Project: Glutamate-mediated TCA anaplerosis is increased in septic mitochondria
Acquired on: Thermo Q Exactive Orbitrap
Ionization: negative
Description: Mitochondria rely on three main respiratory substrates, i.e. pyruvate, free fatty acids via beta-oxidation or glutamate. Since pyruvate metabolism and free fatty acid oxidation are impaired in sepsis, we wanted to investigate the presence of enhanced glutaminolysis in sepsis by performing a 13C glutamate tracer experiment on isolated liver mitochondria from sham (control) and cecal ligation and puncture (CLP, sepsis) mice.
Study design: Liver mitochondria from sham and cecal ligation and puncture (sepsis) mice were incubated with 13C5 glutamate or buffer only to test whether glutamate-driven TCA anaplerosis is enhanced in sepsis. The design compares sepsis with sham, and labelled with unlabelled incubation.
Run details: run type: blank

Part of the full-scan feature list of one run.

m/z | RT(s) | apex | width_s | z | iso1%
281.235 | 1826 | 3.4e5 | 11 | - | -
447.361 | 1826 | 2.9e5 | 18 | - | -
784.692 | 1826 | 2.3e5 | 5 | - | -
532.479 | 1826 | 1.9e5 | 15 | - | -
241.237 | 1826 | 7.5e5 | 19 | - | -
907.826 | 1826 | 1.5e5 | 9 | - | -
473.398 | 1827 | 5.8e5 | 20 | - | -
411.361 | 1827 | 2.7e5 | 16 | - | -
737.677 | 1827 | 2.6e5 | 13 | - | -
457.385 | 1827 | 2.0e5 | 25 | - | -
743.651 | 1827 | 1.8e5 | 5 | - | -
478.296 | 1827 | 1.5e5 | 72 | - | -
281.175 | 1827 | 4.8e5 | 5 | - | -
853.805 | 1827 | 2.9e5 | 18 | - | -
615.531 | 1827 | 2.8e5 | 22 | - | -
441.314 | 1827 | 2.3e5 | 7 | - | -
299.224 | 1827 | 2.1e5 | 12 | - | -
1040.815 | 1827 | 1.7e5 | 19 | - | -
359.292 | 1827 | 1.5e5 | 21 | - | -
613.524 | 1828 | 3.3e6 | 21 | - | -
362.256 | 1828 | 2.3e6 | 6 | 1 | 19
281.241 | 1828 | 1.7e6 | 5 | - | -
936.877 | 1828 | 9.8e5 | 15 | 1 | 62
95.953 | 1828 | 8.4e5 | 66 | - | -
627.540 | 1828 | 7.3e5 | 22 | - | -
597.559 | 1828 | 5.9e5 | 6 | 1 | 45
584.491 | 1828 | 5.3e5 | 6 | - | -
391.273 | 1828 | 3.9e5 | 6 | - | -
392.366 | 1828 | 3.4e5 | 16 | - | -
586.491 | 1828 | 2.8e5 | 18 | - | -
540.454 | 1828 | 2.4e5 | 7 | - | -
728.612 | 1828 | 2.1e5 | 21 | - | -
115.921 | 1828 | 2.5e6 | 176 | - | -
457.429 | 1828 | 1.0e6 | 18 | - | -
564.509 | 1828 | 8.5e5 | 15 | 1 | 20
337.185 | 1828 | 7.2e5 | 18 | - | -
130.944 | 1828 | 6.9e5 | 62 | - | -
545.457 | 1828 | 4.0e5 | 15 | - | -
296.232 | 1828 | 2.8e5 | 14 | - | -
452.387 | 1828 | 2.8e5 | 13 | - | -
338.212 | 1828 | 2.5e5 | 4 | - | -
449.353 | 1828 | 2.3e5 | 27 | - | -
584.466 | 1828 | 2.2e5 | 19 | - | -
765.717 | 1828 | 2.2e5 | 15 | - | -
84.748 | 1828 | 1.9e5 | 11 | - | -
130.956 | 1828 | 1.8e5 | 14 | - | -
234.151 | 1828 | 1.8e5 | 4 | - | -
366.227 | 1828 | 1.7e5 | 2 | - | -
317.226 | 1828 | 1.6e5 | 14 | - | -
455.406 | 1828 | 1.6e5 | 10 | - | -
168.067 | 1828 | 1.5e5 | 5 | - | -
738.680 | 1828 | 1.5e5 | 8 | - | -
325.194 | 1829 | 6.6e5 | 6 | - | -
534.466 | 1829 | 4.9e5 | 15 | - | -
748.522 | 1829 | 2.6e5 | 60 | - | -
557.475 | 1830 | 3.0e5 | 28 | - | -
166.041 | 1830 | 2.1e5 | 6 | - | -
341.271 | 1830 | 2.0e5 | 22 | - | -
165.041 | 1830 | 1.7e6 | 6 | - | -
297.244 | 1830 | 1.6e6 | 11 | 1 | 28
183.013 | 1830 | 1.0e6 | 7 | - | -
149.010 | 1830 | 7.2e5 | 7 | - | -
367.245 | 1830 | 7.0e5 | 73 | - | -
657.460 | 1830 | 5.0e5 | 7 | 1 | 41
371.293 | 1830 | 3.4e5 | 8 | - | -
540.498 | 1830 | 3.0e5 | 13 | - | -
437.109 | 1830 | 2.6e5 | 7 | - | -
79.958 | 1830 | 2.3e5 | 21 | - | -
862.550 | 1830 | 2.0e5 | 38 | - | -
418.319 | 1830 | 1.8e5 | 45 | - | -
99.008 | 1830 | 1.8e5 | 7 | - | -
810.644 | 1830 | 1.7e5 | 6 | - | -
338.189 | 1830 | 1.6e5 | 15 | - | -
563.506 | 1831 | 1.8e6 | 15 | - | -
469.403 | 1831 | 1.8e6 | 14 | - | -
328.184 | 1831 | 1.5e6 | 10 | - | -
213.187 | 1831 | 6.8e5 | 9 | 1 | 16
346.251 | 1831 | 6.3e5 | 6 | - | -
407.189 | 1831 | 5.1e5 | 11 | 1 | 25
70.314 | 1831 | 3.5e5 | 20 | - | -
568.508 | 1831 | 2.9e5 | 14 | - | -
335.258 | 1831 | 2.6e5 | 22 | - | -
119.050 | 1831 | 2.0e5 | 7 | - | -
537.491 | 1831 | 1.9e5 | 7 | - | -
379.248 | 1831 | 1.8e5 | 4 | - | -
524.445 | 1831 | 1.6e5 | 13 | - | -
885.546 | 1831 | 1.4e6 | 95 | - | -
482.462 | 1831 | 7.1e5 | 21 | - | -
543.486 | 1831 | 3.9e5 | 18 | - | -
89.630 | 1831 | 3.4e5 | 7 | - | -
81.298 | 1831 | 2.2e5 | 7 | - | -
629.423 | 1831 | 2.1e5 | 6 | - | -
321.221 | 1831 | 2.1e5 | 5 | - | -
778.612 | 1831 | 2.0e5 | 21 | - | -
540.459 | 1831 | 1.9e5 | 11 | - | -
723.571 | 1832 | 1.1e6 | 9 | 1 | 48
592.438 | 1832 | 7.3e5 | 21 | - | -
265.182 | 1832 | 2.2e5 | 7 | - | -
75.507 | 1832 | 2.0e5 | 10 | - | -
474.401 | 1832 | 2.0e5 | 21 | - | -
213.075 | 1832 | 1.7e5 | 17 | - | -
811.530 | 1832 | 9.2e5 | 151 | - | -
786.528 | 1832 | 9.0e5 | 122 | - | -
325.169 | 1832 | 4.0e5 | 6 | - | -
325.205 | 1832 | 2.1e5 | 4 | - | -
214.081 | 1832 | 1.6e5 | 6 | - | -
281.258 | 1833 | 1.5e6 | 5 | 1 | 10
569.481 | 1833 | 7.9e5 | 11 | - | -
89.630 | 1833 | 6.7e5 | 7 | - | -
747.517 | 1833 | 5.3e5 | 107 | - | -
393.296 | 1833 | 3.7e5 | 33 | - | -
291.201 | 1833 | 3.6e5 | 5 | - | -
1038.801 | 1833 | 3.4e5 | 18 | - | -
861.546 | 1833 | 2.9e5 | 58 | - | -
89.742 | 1833 | 2.9e5 | 7 | - | -
457.377 | 1833 | 2.2e5 | 6 | - | -
886.549 | 1834 | 7.9e5 | 79 | - | -
281.237 | 1834 | 5.1e5 | 11 | - | -
470.406 | 1834 | 4.8e5 | 15 | - | -
640.564 | 1834 | 2.7e5 | 20 | - | -
397.356 | 1834 | 2.7e5 | 6 | - | -
593.441 | 1834 | 2.6e5 | 18 | - | -
349.237 | 1834 | 2.3e5 | 15 | - | -
518.429 | 1834 | 3.1e6 | 21 | 1 | 31
413.376 | 1834 | 2.7e6 | 6 | 1 | 26
271.229 | 1834 | 1.7e6 | 6 | 1 | 17
434.362 | 1834 | 1.1e6 | 20 | - | -
585.487 | 1834 | 7.4e5 | 17 | - | -
433.333 | 1834 | 3.8e5 | 6 | - | -
628.543 | 1834 | 3.4e5 | 21 | - | -
343.286 | 1834 | 3.3e5 | 5 | - | -
514.380 | 1834 | 3.1e5 | 3 | - | -
809.641 | 1834 | 2.9e5 | 9 | - | -
812.532 | 1834 | 2.8e5 | 111 | - | -
460.377 | 1834 | 2.6e5 | 15 | - | -
691.636 | 1834 | 2.2e5 | 12 | - | -
285.244 | 1834 | 1.9e5 | 14 | - | -
340.331 | 1834 | 1.6e5 | 11 | - | -
680.640 | 1835 | 2.5e6 | 15 | 1 | 26
810.527 | 1835 | 1.8e6 | 145 | - | -
614.528 | 1835 | 1.2e6 | 22 | - | -
513.453 | 1835 | 2.2e5 | 18 | - | -
523.460 | 1835 | 1.8e5 | 7 | - | -
281.269 | 1835 | 1.8e5 | 7 | - | -
737.696 | 1835 | 1.7e5 | 29 | - | -
745.648 | 1835 | 1.5e5 | 6 | - | -
556.471 | 1835 | 8.7e5 | 29 | - | -
542.455 | 1835 | 6.1e5 | 24 | - | -
478.403 | 1835 | 2.4e5 | 6 | - | -
457.419 | 1835 | 2.2e5 | 4 | - | -
84.748 | 1835 | 2.0e5 | 12 | - | -
75.518 | 1835 | 1.8e5 | 10 | - | -
263.151 | 1835 | 1.5e5 | 5 | - | -
281.262 | 1836 | 4.4e5 | 5 | - | -
445.256 | 1836 | 3.3e5 | 22 | - | -
538.424 | 1836 | 2.4e5 | 5 | - | -
784.692 | 1836 | 2.0e5 | 13 | - | -
610.590 | 1837 | 1.7e6 | 20 | 1 | 41
281.259 | 1837 | 1.2e6 | 7 | - | -
325.197 | 1837 | 5.7e5 | 9 | - | -
282.245 | 1837 | 3.2e5 | 17 | - | -
326.326 | 1837 | 2.9e5 | 15 | - | -
301.240 | 1837 | 2.0e5 | 11 | - | -
417.335 | 1837 | 1.5e5 | 16 | - | -
270.217 | 1837 | 1.5e5 | 5 | - | -
443.387 | 1837 | 1.0e6 | 17 | - | -
1039.804 | 1837 | 2.0e5 | 21 | - | -
353.175 | 1838 | 2.3e6 | 6 | 1 | 14
281.242 | 1838 | 1.6e6 | 9 | 1 | 12
435.355 | 1838 | 1.3e6 | 19 | 1 | 30
280.160 | 1838 | 1.1e6 | 375 | 1 | 14
100.934 | 1838 | 5.9e5 | 66 | - | -
112.972 | 1838 | 5.4e5 | 37 | - | -
99.926 | 1838 | 4.9e5 | 62 | - | -
515.445 | 1838 | 3.6e5 | 19 | - | -
116.921 | 1838 | 3.2e5 | 37 | - | -
98.025 | 1838 | 1.9e5 | 13 | - | -
368.249 | 1838 | 1.7e5 | 25 | - | -
701.620 | 1838 | 1.7e5 | 10 | - | -
344.245 | 1838 | 1.4e6 | 7 | 1 | 19
284.224 | 1838 | 1.2e6 | 7 | 1 | 17
750.708 | 1838 | 1.7e5 | 10 | - | -
281.243 | 1839 | 9.8e5 | 7 | 1 | 19
332.272 | 1839 | 5.4e5 | 5 | - | -
325.323 | 1839 | 1.2e6 | 18 | - | -
942.858 | 1839 | 3.7e5 | 17 | - | -
670.611 | 1839 | 2.8e5 | 5 | - | -
566.481 | 1839 | 2.5e5 | 6 | - | -
460.412 | 1839 | 2.5e5 | 15 | - | -
464.317 | 1839 | 2.2e5 | 59 | - | -
480.311 | 1839 | 2.1e5 | 57 | - | -
213.075 | 1839 | 1.8e5 | 16 | - | -
196.171 | 1839 | 1.7e5 | 21 | - | -
272.224 | 1840 | 1.1e6 | 6 | 1 | 15
787.531 | 1840 | 4.5e5 | 112 | - | -
427.375 | 1840 | 4.5e5 | 14 | - | -
727.609 | 1840 | 3.5e5 | 22 | - | -
168.176 | 1840 | 2.6e5 | 6 | - | -
457.419 | 1840 | 2.6e5 | 6 | - | -
354.227 | 1840 | 1.8e5 | 3 | - | -
685.563 | 1840 | 1.7e5 | 20 | - | -
135.045 | 1840 | 1.5e5 | 50 | - | -
444.390 | 1841 | 3.2e5 | 22 | - | -
441.371 | 1841 | 3.0e5 | 18 | - | -
369.242 | 1841 | 2.7e5 | 45 | - | -
654.624 | 1841 | 2.2e5 | 14 | - | -
667.636 | 1841 | 2.1e5 | 11 | - | -
175.098 | 1841 | 1.5e5 | 30 | - | -
488.380 | 1841 | 1.5e5 | 19 | - | -
445.382 | 1841 | 3.1e5 | 16 | - | -
99.009 | 1841 | 1.5e5 | 23 | - | -
887.551 | 1842 | 2.4e5 | 57 | - | -
129.092 | 1842 | 1.6e5 | 10 | - | -
242.177 | 1842 | 1.5e5 | 94 | - | -
426.371 | 1842 | 1.7e6 | 28 | - | -
281.263 | 1842 | 1.6e5 | 5 | - | -
130.956 | 1842 | 1.6e5 | 72 | - | -
344.281 | 1843 | 2.8e5 | 6 | - | -
813.710 | 1843 | 1.9e5 | 14 | 1 | 46
282.208 | 1843 | 1.7e5 | 109 | - | -
299.271 | 1843 | 1.4e6 | 25 | 1 | 20
487.377 | 1843 | 4.5e5 | 40 | - | -
668.595 | 1843 | 3.2e5 | 13 | 1 | 47
337.198 | 1843 | 2.7e5 | 6 | - | -
369.277 | 1843 | 1.5e5 | 5 | - | -
569.480 | 1844 | 1.3e6 | 6 | 1 | 43
323.200 | 1844 | 1.1e6 | 6 | 1 | 13
347.245 | 1844 | 7.6e5 | 6 | 1 | 19
281.259 | 1844 | 6.0e5 | 9 | - | -
143.108 | 1844 | 4.6e5 | 9 | - | -
820.658 | 1844 | 3.5e5 | 18 | 1 | 62
203.129 | 1845 | 1.1e6 | 6 | - | -
185.044 | 1845 | 1.7e5 | 33 | - | -
385.308 | 1845 | 1.5e5 | 15 | - | -
125.097 | 1845 | 3.1e6 | 7 | 1 | 10
517.416 | 1846 | 3.0e5 | 14 | - | -
529.460 | 1846 | 1.1e6 | 22 | - | -
494.434 | 1846 | 1.9e5 | 8 | - | -
539.481 | 1846 | 1.7e5 | 25 | - | -
626.585 | 1846 | 1.7e5 | 14 | - | -
305.217 | 1846 | 1.5e5 | 8 | - | -
505.416 | 1847 | 3.7e5 | 21 | - | -
402.324 | 1847 | 3.4e5 | 15 | - | -
291.197 | 1847 | 3.0e5 | 6 | - | -
546.479 | 1847 | 1.6e5 | 12 | - | -
544.435 | 1847 | 1.5e5 | 12 | - | -
550.461 | 1847 | 2.5e5 | 8 | - | -
337.287 | 1847 | 2.2e5 | 11 | - | -
397.309 | 1847 | 1.8e5 | 6 | - | -
269.213 | 1848 | 3.4e6 | 6 | 1 | 17
283.257 | 1848 | 9.1e5 | 4 | - | -
570.523 | 1848 | 5.7e5 | 13 | - | -
327.255 | 1849 | 1.0e6 | 6 | 1 | 21
512.445 | 1849 | 3.0e5 | 12 | - | -
530.464 | 1849 | 3.8e5 | 21 | - | -
511.450 | 1849 | 2.8e5 | 33 | - | -
443.351 | 1850 | 2.2e5 | 34 | - | -
510.502 | 1850 | 1.9e5 | 11 | - | -
413.376 | 1850 | 2.5e6 | 6 | 1 | 24
297.244 | 1850 | 2.5e6 | 13 | 1 | 20
745.649 | 1850 | 2.2e5 | 7 | - | -
337.206 | 1851 | 2.6e6 | 5 | 1 | 18
337.312 | 1851 | 2.4e6 | 36 | 1 | 24
527.464 | 1851 | 7.0e5 | 12 | - | -
112.052 | 1851 | 5.5e5 | 203 | - | -
469.439 | 1851 | 3.7e5 | 20 | - | -
427.392 | 1851 | 2.9e5 | 17 | 1 | 36
571.527 | 1851 | 2.5e5 | 11 | - | -
502.416 | 1851 | 2.0e5 | 15 | - | -
120.931 | 1851 | 1.6e5 | 24 | - | -
424.392 | 1851 | 1.5e5 | 10 | - | -
382.297 | 1851 | 1.9e5 | 15 | - | -
392.293 | 1852 | 3.7e6 | 290 | - | -
495.455 | 1853 | 3.6e5 | 13 | 1 | 32
375.339 | 1853 | 1.5e5 | 12 | - | -
371.293 | 1853 | 2.0e5 | 8 | - | -
552.440 | 1853 | 1.5e5 | 12 | - | -
301.161 | 1854 | 6.5e5 | 6 | 1 | 25
353.217 | 1854 | 4.1e5 | 30 | - | -
353.307 | 1854 | 3.2e5 | 21 | - | -
544.471 | 1854 | 1.8e5 | 29 | - | -
353.232 | 1854 | 1.8e5 | 8 | - | -
492.419 | 1854 | 1.6e5 | 13 | - | -
346.287 | 1856 | 5.0e5 | 18 | - | -
603.504 | 1856 | 2.5e5 | 8 | 1 | 47
397.381 | 1856 | 2.0e5 | 29 | - | -
633.493 | 1856 | 1.8e5 | 14 | - | -
624.497 | 1856 | 1.8e5 | 42 | - | -
407.312 | 1856 | 1.7e5 | 13 | - | -
543.385 | 1856 | 1.5e5 | 18 | - | -
301.218 | 1856 | 3.4e6 | 20 | 1 | 20
469.367 | 1856 | 2.6e5 | 9 | - | -
524.445 | 1856 | 1.9e5 | 14 | - | -
225.223 | 1856 | 1.7e5 | 9 | - | -
651.552 | 1856 | 1.7e5 | 14 | - | -
309.281 | 1857 | 1.2e6 | 22 | 1 | 24
409.345 | 1857 | 4.5e5 | 13 | 1 | 33
601.525 | 1857 | 3.1e5 | 20 | 1 | 50
129.092 | 1857 | 1.5e5 | 15 | - | -
267.245 | 1857 | 3.2e5 | 16 | - | -
487.413 | 1857 | 2.2e5 | 9 | - | -
417.335 | 1858 | 8.0e5 | 9 | 1 | 23
537.393 | 1858 | 5.2e5 | 15 | 1 | 37
650.549 | 1858 | 3.4e5 | 14 | - | -
351.252 | 1858 | 3.3e5 | 17 | - | -
344.282 | 1858 | 1.6e5 | 6 | - | -
346.287 | 1859 | 4.6e5 | 3 | - | -
820.658 | 1859 | 2.4e5 | 5 | 1 | 61
299.260 | 1860 | 1.2e6 | 12 | 1 | 19
473.172 | 1860 | 5.3e5 | 33 | - | -
421.204 | 1860 | 5.1e5 | 8 | 1 | 25
500.409 | 1860 | 2.2e5 | 7 | - | -
335.271 | 1860 | 1.9e5 | 14 | - | -
615.541 | 1860 | 1.6e5 | 24 | - | -
299.235 | 1860 | 1.2e6 | 6 | 1 | 17
213.187 | 1860 | 1.2e6 | 9 | 1 | 15
483.419 | 1860 | 6.8e5 | 14 | 1 | 31
150.002 | 1860 | 4.5e5 | 8 | - | -
671.475 | 1860 | 3.7e5 | 6 | 1 | 47
440.387 | 1860 | 2.5e5 | 6 | - | -
396.313 | 1860 | 2.3e5 | 16 | - | -
365.282 | 1860 | 1.7e5 | 16 | - | -
415.356 | 1861 | 1.5e6 | 9 | 1 | 25
428.282 | 1861 | 1.4e6 | 6 | - | -
212.166 | 1861 | 6.7e5 | 6 | - | -
240.234 | 1861 | 5.1e5 | 7 | - | -
363.328 | 1861 | 3.1e5 | 35 | 1 | 37
513.348 | 1861 | 2.6e5 | 13 | 1 | 36
279.245 | 1861 | 1.9e5 | 14 | - | -
369.277 | 1861 | 1.7e5 | 6 | - | -
745.649 | 1861 | 1.7e5 | 11 | 1 | 50
339.214 | 1861 | 3.6e5 | 4 | - | -
272.224 | 1861 | 3.2e5 | 8 | - | -
413.376 | 1862 | 2.0e6 | 12 | 1 | 25
584.539 | 1862 | 5.0e5 | 23 | - | -
281.242 | 1862 | 2.4e5 | 17 | - | -
183.013 | 1862 | 2.3e5 | 7 | - | -
892.714 | 1862 | 1.6e5 | 12 | 1 | 62
429.286 | 1862 | 3.7e5 | 6 | - | -
533.193 | 1862 | 3.2e5 | 18 | - | -
225.187 | 1863 | 8.5e5 | 8 | - | -
393.296 | 1863 | 3.8e5 | 22 | - | -
281.243 | 1863 | 1.9e5 | 5 | - | -
313.276 | 1863 | 1.5e5 | 24 | - | -
455.330 | 1864 | 2.1e6 | 6 | 1 | 37
381.233 | 1864 | 1.2e6 | 5 | 1 | 21
283.240 | 1864 | 1.8e5 | 12 | - | -
499.366 | 1864 | 1.5e5 | 13 | - | -
335.246 | 1864 | 2.2e6 | 6 | 1 | 20
441.265 | 1864 | 8.6e5 | 6 | 1 | 29
468.285 | 1864 | 6.1e5 | 6 | 1 | 24
461.154 | 1864 | 2.7e5 | 9 | - | -
236.178 | 1864 | 1.9e5 | 5 | - | -
437.109 | 1864 | 1.9e5 | 10 | - | -
585.542 | 1864 | 1.8e5 | 26 | - | -
401.132 | 1865 | 5.2e5 | 23 | - | -
438.408 | 1865 | 2.1e5 | 10 | - | -
400.308 | 1865 | 1.5e5 | 6 | - | -
346.287 | 1865 | 4.4e5 | 10 | - | -
438.324 | 1865 | 1.8e5 | 50 | - | -
371.318 | 1866 | 3.5e5 | 5 | - | -
212.072 | 1866 | 2.4e5 | 16 | - | -
281.243 | 1866 | 1.5e5 | 4 | - | -
433.334 | 1866 | 1.0e6 | 11 | 1 | 31
415.308 | 1866 | 4.8e5 | 19 | - | -
608.502 | 1866 | 4.0e5 | 25 | - | -
498.429 | 1866 | 3.8e5 | 14 | 1 | 42
393.296 | 1866 | 3.3e5 | 5 | - | -
567.524 | 1866 | 3.3e5 | 13 | 1 | 36
554.529 | 1866 | 2.9e5 | 11 | - | -
490.280 | 1866 | 2.2e5 | 16 | - | -
238.344 | 1866 | 2.1e5 | 5 | - | -
554.419 | 1866 | 1.8e5 | 14 | - | -
277.182 | 1866 | 1.5e5 | 9 | - | -
443.387 | 1867 | 2.1e5 | 9 | - | -
494.398 | 1868 | 2.8e5 | 12 | - | -
319.276 | 1868 | 2.5e5 | 12 | - | -
486.438 | 1868 | 1.7e5 | 14 | - | -
653.302 | 1868 | 1.7e5 | 4 | - | -
411.324 | 1868 | 1.7e5 | 12 | - | -
403.319 | 1870 | 1.6e5 | 8 | - | -
323.170 | 1871 | 2.9e5 | 8 | - | -
393.296 | 1871 | 2.5e5 | 3 | - | -
314.177 | 1871 | 2.1e5 | 11 | - | -
609.506 | 1871 | 1.6e5 | 27 | - | -
541.497 | 1871 | 1.5e5 | 16 | - | -
453.371 | 1871 | 1.5e5 | 7 | - | -
269.261 | 1872 | 6.8e5 | 6 | 1 | 15
425.259 | 1872 | 4.8e5 | 5 | 1 | 21
504.432 | 1872 | 4.3e5 | 14 | 1 | 35
550.497 | 1872 | 7.7e5 | 16 | 1 | 39
428.351 | 1872 | 5.2e5 | 7 | 1 | 29
368.329 | 1872 | 4.6e5 | 7 | - | -
580.508 | 1872 | 1.5e5 | 13 | - | -
213.187 | 1873 | 2.8e6 | 6 | 1 | 15
528.476 | 1874 | 3.0e6 | 16 | 1 | 31
408.397 | 1874 | 5.5e5 | 15 | 1 | 29
470.329 | 1874 | 5.2e5 | 14 | - | -
220.148 | 1874 | 4.9e5 | 8 | 1 | 17
466.440 | 1874 | 4.8e5 | 15 | 1 | 26
